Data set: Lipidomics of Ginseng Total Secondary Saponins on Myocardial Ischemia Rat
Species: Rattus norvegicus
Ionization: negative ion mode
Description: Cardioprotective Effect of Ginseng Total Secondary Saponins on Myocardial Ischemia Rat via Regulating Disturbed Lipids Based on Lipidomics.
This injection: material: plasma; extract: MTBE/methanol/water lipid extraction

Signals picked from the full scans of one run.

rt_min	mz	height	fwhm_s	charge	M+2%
13.50	600.390	1.4e4	45	-	-
13.50	930.656	1.0e4	7	1	-
13.52	861.662	9.5e3	10	-	-
13.53	874.700	3.6e4	6	1	12
13.53	939.643	8.1e3	46	1	-
13.55	842.674	3.2e4	5	1	14
13.55	938.687	1.7e4	5	1	-
13.55	678.605	9.7e3	7	1	-
13.59	888.670	8.8e3	5	1	-
13.63	850.666	4.3e4	10	1	-
13.63	851.658	2.5e4	10	-	-
13.63	914.686	1.9e4	5	1	-
13.63	872.682	1.2e4	6	-	-
13.63	918.654	1.2e4	11	-	-
13.64	927.679	2.0e5	9	1	14
13.64	885.707	5.4e4	8	1	14
13.66	859.690	2.9e6	7	1	13
13.66	429.845	9.1e4	7	2	-
13.66	876.682	6.3e4	10	1	15
13.66	799.670	4.3e4	6	1	10
13.66	429.851	2.5e4	7	2	-
13.66	943.653	2.3e4	9	1	-
13.66	898.702	1.6e4	10	1	23
13.66	860.733	1.1e4	7	1	-
13.66	698.631	9.7e3	5	-	-
13.68	731.631	1.6e4	4	-	-
13.68	927.653	9.1e3	9	-	-
13.69	692.620	1.3e5	7	1	10
13.69	917.651	2.5e4	13	-	-
13.69	859.661	2.5e4	8	1	22
13.69	646.615	1.6e4	6	1	-
13.71	849.663	8.9e4	10	-	-
13.71	666.605	4.4e4	5	1	-
13.71	682.592	2.3e4	8	1	36
13.71	995.668	1.9e4	10	1	-
13.71	852.663	1.4e4	10	-	-
13.71	656.576	9.9e3	5	-	-
13.71	944.672	8.7e3	11	-	-
13.73	856.689	1.2e5	4	1	15
13.73	713.474	1.2e5	70	-	-
13.73	846.661	1.6e4	5	1	-
13.73	741.497	1.4e4	63	-	-
13.73	810.684	1.2e4	4	1	-
13.73	709.611	1.1e4	6	1	-
13.73	924.677	1.1e4	4	-	-
13.73	919.646	7.7e3	10	-	-
13.76	1025.256	5.1e4	5	1	71
13.80	861.712	8.5e3	5	-	-
13.80	862.713	8.4e3	4	-	-
13.82	873.707	4.9e5	8	1	13
13.82	941.695	5.2e4	8	1	16
13.82	863.679	3.8e4	8	1	29
13.82	890.698	2.9e4	8	1	14
13.82	436.854	1.7e4	8	2	-
13.82	931.667	1.3e4	9	1	31
13.82	1009.684	9.9e3	7	1	-
13.84	712.647	3.6e4	7	1	11
13.84	666.641	8.0e3	8	1	-
13.85	702.618	1.0e4	7	1	26
13.85	873.682	7.7e3	13	1	19
13.87	670.592	2.3e4	5	1	29
13.87	828.555	1.4e4	63	-	-
13.87	706.636	1.2e4	7	1	-
13.89	680.620	9.2e4	5	1	10
13.89	740.494	3.9e4	64	-	-
13.89	697.611	1.6e4	5	1	-
13.89	870.705	1.4e4	7	1	17
13.89	634.615	1.4e4	5	1	-
13.96	857.677	9.9e3	37	-	-
14.02	726.663	8.7e3	8	1	-
14.04	960.746	1.2e4	5	1	-
14.05	887.724	4.3e4	7	1	18
14.07	694.636	5.1e5	7	1	9
14.07	684.607	7.2e4	7	1	29
14.07	711.626	5.5e4	7	1	12
14.07	648.632	3.1e4	7	1	-
14.07	762.624	2.5e4	7	1	-
14.07	733.648	1.4e4	7	1	-
14.07	720.652	1.4e4	7	1	-
14.22	1099.277	2.3e4	7	1	78
14.25	708.652	7.0e4	7	1	10
14.25	698.623	1.8e4	7	1	30
14.27	725.642	7.5e3	7	1	-
14.38	988.777	1.2e4	8	1	-
14.51	722.668	9.5e3	8	1	-
14.53	868.742	1.1e4	5	1	-
14.73	1174.297	1.5e4	7	1	59
14.73	1173.296	1.2e4	7	-	-
14.75	868.742	1.2e4	7	1	-
14.87	937.708	1.2e4	10	1	20
14.91	964.728	8.9e3	10	1	-
14.98	802.562	1.3e4	203	-	-
15.20	713.475	2.2e4	13	1	32
15.29	939.724	9.8e3	8	1	14
15.35	899.737	9.9e3	8	1	-
15.73	713.474	4.7e4	20	1	31
15.73	740.494	1.7e4	12	1	-
15.73	853.579	1.0e4	19	1	-
15.73	828.555	8.9e3	20	-	-
16.02	978.853	2.4e4	9	1	20
16.06	952.836	8.2e3	8	1	-
16.26	740.494	2.3e4	24	-	-
16.31	978.853	2.6e4	9	1	25
16.35	952.836	8.1e3	9	1	-
16.37	966.853	9.0e3	9	1	27
16.66	966.852	1.1e4	10	1	27
16.70	980.869	3.7e4	10	1	26
16.73	970.839	7.7e3	10	1	31
17.02	970.840	9.6e3	9	1	40
17.04	980.869	4.8e4	10	1	20
